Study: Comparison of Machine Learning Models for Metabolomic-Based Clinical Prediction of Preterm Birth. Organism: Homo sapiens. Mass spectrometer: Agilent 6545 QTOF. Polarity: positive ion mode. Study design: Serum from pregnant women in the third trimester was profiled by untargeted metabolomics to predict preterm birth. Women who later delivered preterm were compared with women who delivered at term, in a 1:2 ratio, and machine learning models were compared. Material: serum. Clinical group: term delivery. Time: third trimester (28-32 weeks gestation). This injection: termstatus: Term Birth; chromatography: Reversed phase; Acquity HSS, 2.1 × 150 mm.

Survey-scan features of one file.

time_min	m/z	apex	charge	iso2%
9.71	550.301	1.1e3	2	-
9.71	621.280	1.1e3	1	-
9.71	651.426	7.6e2	1	-
9.71	200.201	4.9e3	1	-
9.71	610.308	4.7e3	1	-
9.71	801.986	3.8e3	2	-
9.71	548.298	1.7e3	2	-
9.71	604.290	1.7e3	1	-
9.71	287.129	1.5e3	1	-
9.71	547.296	1.1e3	-	-
9.71	855.563	1.1e3	1	-
9.71	546.795	9.8e2	-	-
9.71	271.657	7.8e2	2	-
9.71	619.255	7.5e2	1	-
9.71	844.474	7.1e2	2	-
9.71	642.245	6.7e2	-	-
9.72	288.632	3.8e3	2	-
9.72	289.631	1.8e3	2	-
9.72	798.977	1.4e3	2	-
9.72	607.400	1.4e3	1	-
9.73	287.632	1.8e3	2	-
9.73	558.292	1.2e3	1	-
9.73	564.303	6.3e2	-	-
9.73	280.649	1.8e3	-	-
9.73	281.643	6.4e2	-	-
9.74	811.537	1.9e3	1	-
9.74	813.985	1.1e3	2	-
9.74	563.375	2.5e3	1	-
9.74	551.311	2.0e3	2	-
9.75	972.575	1.0e3	1	-
9.75	514.393	6.0e2	-	-
9.75	291.646	3.8e3	2	-
9.75	519.348	3.4e3	-	-
9.76	475.323	5.0e3	1	-
9.77	470.366	8.8e2	-	-
9.78	426.341	8.7e2	-	-
9.78	264.253	7.5e2	-	-
9.78	417.263	3.9e3	1	-
9.78	219.195	2.3e3	1	-
9.78	389.228	1.4e3	1	-
9.78	379.171	1.1e3	-	-
9.79	236.221	1.2e3	-	-
9.79	314.340	7.0e2	-	-
9.79	414.785	8.6e2	-	-
9.79	553.871	7.6e2	-	-
9.79	327.212	6.2e2	-	-
9.80	533.364	4.9e3	-	-
9.80	307.166	3.1e3	1	-
9.80	556.349	2.8e3	2	-
9.80	511.249	6.6e2	-	-
9.80	528.408	6.1e2	-	-
9.81	363.176	1.7e3	1	-
9.81	417.764	1.5e3	-	-
9.81	149.023	1.1e3	-	-
9.82	534.365	1.6e3	-	-
9.82	454.290	7.8e2	-	-
9.83	441.743	8.4e2	-	-
9.83	347.161	9.8e2	-	-
9.84	767.511	3.0e3	1	-
9.84	307.188	1.0e3	-	-
9.84	223.103	8.8e2	-	-
9.84	179.588	8.2e2	-	-
9.84	415.169	6.8e2	-	-
9.84	534.336	3.6e3	2	-
9.84	372.346	2.5e3	1	-
9.84	202.590	2.2e3	2	-
9.84	391.163	1.9e3	1	-
9.84	531.858	1.1e3	-	-
9.84	411.197	6.2e2	-	-
9.85	347.181	2.3e3	1	-
9.85	395.751	1.4e3	2	-
9.85	437.192	9.6e2	-	-
9.85	277.140	6.0e2	-	-
9.86	379.208	4.1e3	1	-
9.86	325.197	2.6e3	-	-
9.86	311.197	1.4e3	-	-
9.86	295.166	7.8e2	-	-
9.86	532.360	6.6e2	-	-
9.86	263.197	1.0e3	-	-
9.88	395.250	3.4e3	-	-
9.90	339.213	3.2e3	1	-
9.90	381.223	8.8e2	-	-
9.90	304.189	6.2e2	-	-
9.90	271.187	2.0e3	1	-
9.90	397.233	6.3e2	-	-
9.91	518.320	4.5e3	1	-
9.91	333.166	1.0e3	-	-
9.91	267.646	3.2e3	2	-
9.92	512.323	4.3e3	2	-
9.92	509.845	1.2e3	-	-
9.92	651.910	6.1e2	2	-
9.95	373.236	1.4e3	-	-
9.95	651.409	8.7e2	-	-
9.95	317.207	9.6e2	-	-
9.95	115.964	8.1e2	-	-
9.96	249.182	1.9e3	-	-
9.96	315.193	1.5e3	1	-
9.96	310.157	1.0e3	-	-
9.96	513.326	8.2e2	-	-
9.96	718.528	6.1e2	-	-
9.96	489.338	3.5e3	1	-
9.96	206.101	1.7e3	2	-
9.96	546.353	9.8e2	-	-
9.96	510.347	8.0e2	-	-
9.97	194.593	1.8e3	2	-
9.97	142.976	1.1e3	-	-
9.97	328.179	1.0e3	2	-
9.97	449.147	9.0e2	-	-
9.97	185.588	3.3e3	2	-
9.97	161.096	2.0e3	1	-
9.97	215.106	1.6e3	2	-
9.97	393.157	1.4e3	1	-
9.97	101.950	1.3e3	-	-
9.97	332.221	1.2e3	1	-
9.97	332.190	9.6e2	-	-
9.97	299.161	9.4e2	-	-
9.97	269.137	8.8e2	-	-
9.98	209.117	1.3e3	-	-
9.98	237.112	7.1e2	-	-
9.99	487.832	1.4e3	-	-
9.99	107.966	6.3e2	-	-
9.99	331.187	4.3e3	-	-
9.99	70.991	1.3e3	-	-
9.99	199.169	6.4e2	-	-
10.00	321.166	4.1e3	1	-
10.00	351.213	7.4e2	-	-
10.01	629.898	9.0e2	2	-
10.01	277.215	8.2e2	-	-
10.01	381.144	7.3e2	-	-
10.01	357.200	7.5e2	-	-
10.02	295.225	8.1e2	-	-
10.02	539.317	2.6e3	1	-
10.02	488.334	8.0e2	-	-
10.02	351.181	7.8e2	-	-
10.03	491.312	9.2e2	-	-
10.04	476.273	1.9e3	1	-
10.04	246.623	1.0e3	-	-
10.04	479.319	6.3e2	2	-
10.05	269.208	1.7e3	-	-
10.05	235.167	1.1e3	-	-
10.05	327.193	9.9e2	-	-
10.05	257.150	7.3e2	-	-
10.06	607.383	1.8e3	-	-
10.06	359.218	9.9e2	-	-
10.06	429.142	7.5e2	-	-
10.06	329.207	4.5e3	1	-
10.06	465.819	1.4e3	-	-
10.06	629.396	1.3e3	-	-
10.06	305.208	7.4e2	-	-
10.07	279.194	1.6e3	-	-
10.07	202.590	1.3e3	-	-
10.08	466.320	7.2e2	-	-
10.08	608.386	6.1e2	-	-
10.10	607.885	1.1e3	-	-
10.10	457.306	6.3e2	2	-
10.11	268.649	9.2e2	-	-
10.11	913.604	6.3e2	-	-
10.11	276.633	7.6e2	-	-
10.12	104.106	2.9e3	-	-
10.12	349.059	7.9e2	-	-
10.12	524.298	6.9e2	2	-
10.12	295.642	6.9e2	-	-
10.12	313.669	6.2e2	-	-
10.12	515.312	3.2e3	2	-
10.12	140.068	2.1e3	-	-
10.12	603.297	1.6e3	1	-
10.12	580.290	1.3e3	-	-
10.12	597.280	8.8e2	-	-
10.12	389.229	8.3e2	-	-
10.12	297.646	6.6e2	-	-
10.12	991.669	6.6e2	1	-
10.13	586.307	1.6e3	-	-
10.13	296.145	6.6e2	-	-
10.13	298.144	9.4e2	-	-
10.14	297.146	1.9e3	-	-
10.15	98.984	4.1e3	-	-
10.15	292.654	1.5e3	2	-
10.15	445.312	1.0e3	-	-
10.16	312.229	3.6e3	1	-
10.16	555.317	9.9e2	-	-
10.16	582.892	8.9e2	2	-
10.18	341.207	8.8e2	-	-
10.18	365.265	7.1e2	-	-
10.18	605.328	9.8e2	-	-
10.19	585.370	2.2e3	2	-
10.19	444.307	7.0e2	-	-
10.20	869.578	1.1e3	1	-
10.20	635.432	4.5e3	1	7
10.20	630.476	6.1e2	-	-
10.21	443.806	1.3e3	-	-
10.21	393.187	1.0e3	-	-
10.21	361.160	8.3e2	-	-
10.22	349.161	3.3e3	1	-
10.22	365.192	8.9e2	-	-
10.24	563.357	3.1e3	-	-
10.24	522.354	4.4e3	1	-
10.24	319.223	1.7e3	-	-
10.24	366.299	1.5e3	-	-
10.24	280.654	1.1e3	2	-
10.25	544.336	1.2e3	1	-
10.25	560.879	1.0e3	-	-
10.25	321.240	7.8e2	-	-
10.25	447.286	7.4e2	-	-
10.26	563.859	1.7e3	2	-
10.27	140.951	7.0e2	-	-
10.28	422.294	6.1e2	-	-
10.29	243.135	8.7e2	-	-
10.29	825.552	1.5e3	1	-
10.30	214.216	1.0e3	-	-
10.30	421.793	8.9e2	-	-
10.30	680.431	6.5e2	2	-
10.31	424.271	4.3e3	-	-
10.31	204.138	2.0e3	-	-
10.31	561.381	6.3e2	-	-
10.31	69.994	3.0e3	-	-
10.31	372.273	2.4e3	1	-
10.31	203.599	6.4e2	-	-
10.32	541.344	3.7e3	1	-
10.32	293.207	1.1e3	-	-
10.32	665.442	1.0e3	1	-
10.33	424.772	1.8e3	2	-
10.33	263.197	1.5e3	-	-
10.33	592.409	9.1e2	-	-
10.33	259.631	8.3e2	-	-
10.33	539.367	7.6e2	-	-
10.34	541.845	2.0e3	-	-
10.34	480.307	4.2e3	1	-
10.34	621.416	1.5e3	1	-
10.34	658.918	6.8e2	-	-
10.35	538.866	1.3e3	-	-
10.36	591.406	3.2e3	-	-
10.36	502.289	1.0e3	-	-
10.36	178.088	1.5e3	-	-
10.37	393.156	6.8e2	-	-
10.37	399.174	1.2e3	-	-
10.37	658.417	8.8e2	1	-
10.37	224.093	7.5e2	-	-
10.38	194.593	3.7e3	2	-
10.38	577.391	2.8e3	1	-
10.38	438.296	1.4e3	1	-
10.38	354.262	1.0e3	-	-
10.38	333.166	8.1e2	-	-
10.38	416.164	6.9e2	-	-
10.38	249.184	2.0e3	-	-
10.40	528.409	9.8e2	-	-
10.41	533.364	4.2e3	1	-
10.41	531.351	3.6e3	1	-
10.41	548.378	1.6e3	1	-
10.41	513.340	9.6e2	-	-
10.41	569.298	8.6e2	-	-
10.41	402.257	2.6e3	2	-
10.41	285.152	2.1e3	2	-
10.41	576.408	1.2e3	-	-
10.41	285.203	1.2e3	-	-
10.41	365.135	1.1e3	-	-
10.41	517.355	7.4e2	-	-
10.42	519.331	4.2e3	2	-
10.42	484.383	1.1e3	-	-
10.43	520.334	8.9e2	-	-
10.43	393.187	1.4e3	-	-
10.43	247.226	1.1e3	-	-
10.43	440.356	8.7e2	-	-
10.44	781.527	2.2e3	1	-
10.44	336.309	1.0e3	-	-
10.44	292.283	7.3e2	-	-
10.44	516.853	1.3e3	-	-
10.44	396.330	6.4e2	-	-
10.45	636.404	1.2e3	1	-
10.45	317.208	1.1e3	-	-
10.45	308.278	6.9e2	-	-
10.45	277.213	6.8e2	-	-
10.45	508.339	6.2e2	-	-
10.45	289.640	1.5e3	2	-
10.45	354.298	1.0e3	-	-
10.45	104.106	8.5e2	-	-
10.45	290.639	6.8e2	-	-
10.46	352.304	8.6e2	-	-
10.47	636.906	8.4e2	2	-
10.47	480.343	6.5e2	-	-
10.47	411.196	7.0e2	-	-
10.48	327.249	1.6e3	1	-
10.48	545.379	9.8e2	-	-
10.49	476.320	4.2e3	1	-
10.49	504.351	4.0e3	1	-
10.49	459.294	3.6e3	1	-
10.49	575.332	8.4e2	-	-
10.49	497.241	8.3e2	-	-
10.49	482.359	7.3e2	-	-
10.50	249.124	2.0e3	2	-
10.50	315.134	1.4e3	-	-
10.50	161.096	1.3e3	-	-
10.50	503.258	1.0e3	-	-
10.50	258.111	7.6e2	-	-
10.50	277.178	7.3e2	-	-
10.50	199.093	9.5e2	-	-
10.52	497.819	2.2e3	2	-
10.52	371.218	1.1e3	-	-
10.54	547.379	1.6e3	-	-
10.55	497.318	4.2e3	-	-
10.55	614.391	1.7e3	2	-
10.55	494.840	1.4e3	2	-
10.56	737.500	2.9e3	1	-
10.56	486.327	6.2e2	2	-
10.57	321.239	6.2e2	-	-
10.57	283.223	1.4e3	-	-
10.57	389.228	7.3e2	-	-
10.58	345.202	1.7e3	1	-
10.59	380.245	8.6e2	2	-
10.60	91.007	1.0e3	-	-
10.60	351.249	6.4e2	-	-
10.61	589.900	7.6e2	-	-
10.63	399.198	1.5e3	1	-
10.63	317.208	1.1e3	-	-
10.64	475.806	2.1e3	-	-
10.64	592.378	2.0e3	2	-
10.64	236.164	1.6e3	1	-
10.64	472.827	1.3e3	2	-
10.64	373.233	1.0e3	-	-
10.65	262.143	2.3e3	-	-
10.65	358.258	1.2e3	1	-
10.65	399.249	2.1e3	1	-
10.66	475.305	4.2e3	-	-
10.66	178.580	3.6e3	2	-
10.66	444.307	7.8e2	-	-
10.66	161.096	7.6e2	-	-
10.66	199.093	2.2e3	2	-
10.68	464.312	1.3e3	-	-
10.68	335.217	1.0e3	-	-
10.68	299.197	7.5e2	-	-
10.69	91.504	3.5e3	-	-
10.69	124.964	8.2e2	-	-
10.70	283.223	1.9e3	-	-
10.70	118.122	9.1e2	-	-
10.70	111.020	6.5e2	-	-
10.71	693.474	2.4e3	-	-
10.72	571.368	6.6e2	-	-
10.73	567.887	8.1e2	2	-
10.74	694.477	8.8e2	-	-
10.74	450.814	1.1e3	-	-
10.75	570.365	2.6e3	2	-
10.75	373.233	9.6e2	-	-
10.76	453.292	3.8e3	2	-
10.78	331.187	8.4e2	-	-
10.78	883.594	7.0e2	-	-
10.79	665.425	7.0e2	-	-
10.79	281.172	1.4e3	-	-
10.80	567.348	8.6e2	1	-
10.80	335.124	1.5e3	-	-
10.80	367.187	1.3e3	1	-
10.80	545.874	8.9e2	-	-
10.82	548.352	2.5e3	2	-
10.84	295.166	1.6e3	-	-
10.85	409.197	2.3e3	1	-
10.86	546.375	6.7e2	-	-
10.86	508.374	6.3e2	-	-
10.87	431.278	2.5e3	2	-
10.88	643.412	9.2e2	-	-
10.88	428.801	7.0e2	-	-
10.89	402.263	6.3e2	-	-
10.89	314.304	1.6e3	1	-
10.90	518.367	1.2e3	-	-
10.90	319.223	1.0e3	-	-
10.90	343.223	9.9e2	1	-
10.90	269.246	6.7e2	-	-
10.91	649.448	1.4e3	1	-
10.91	567.348	8.6e2	1	-
10.91	140.068	8.3e2	-	-
10.91	341.206	7.3e2	-	-
10.91	345.238	7.0e2	-	-
10.91	517.273	1.3e3	-	-
10.91	226.950	1.2e3	-	-
10.91	90.976	7.1e2	-	-
10.91	353.204	7.0e2	-	-
10.91	490.336	6.7e2	-	-
10.91	245.149	6.5e2	-	-
10.92	839.568	9.8e2	1	-
10.92	239.131	9.6e2	-	-
10.92	331.186	9.1e2	-	-
10.92	329.207	8.9e2	-	-
10.92	298.130	7.5e2	-	-
10.92	695.396	6.4e2	-	-
10.92	339.157	3.7e3	1	39
10.92	369.127	1.9e3	1	-
10.92	371.275	9.4e2	-	-
10.95	409.197	1.8e3	1	-
10.96	526.339	2.5e3	1	-
10.96	411.092	1.1e3	1	-
10.96	200.083	6.2e2	-	-
10.97	526.840	1.3e3	-	-
10.97	325.219	1.0e3	-	-
10.97	523.861	9.1e2	2	-
10.97	205.085	7.1e2	-	-
10.97	92.504	6.9e2	-	-
11.01	591.406	1.1e3	-	-
11.01	354.263	1.2e3	-	-
11.01	621.399	1.1e3	-	-
11.04	621.900	7.6e2	2	-
11.05	353.207	2.0e3	1	-
11.05	547.380	1.4e3	1	-
11.05	504.827	1.3e3	-	-
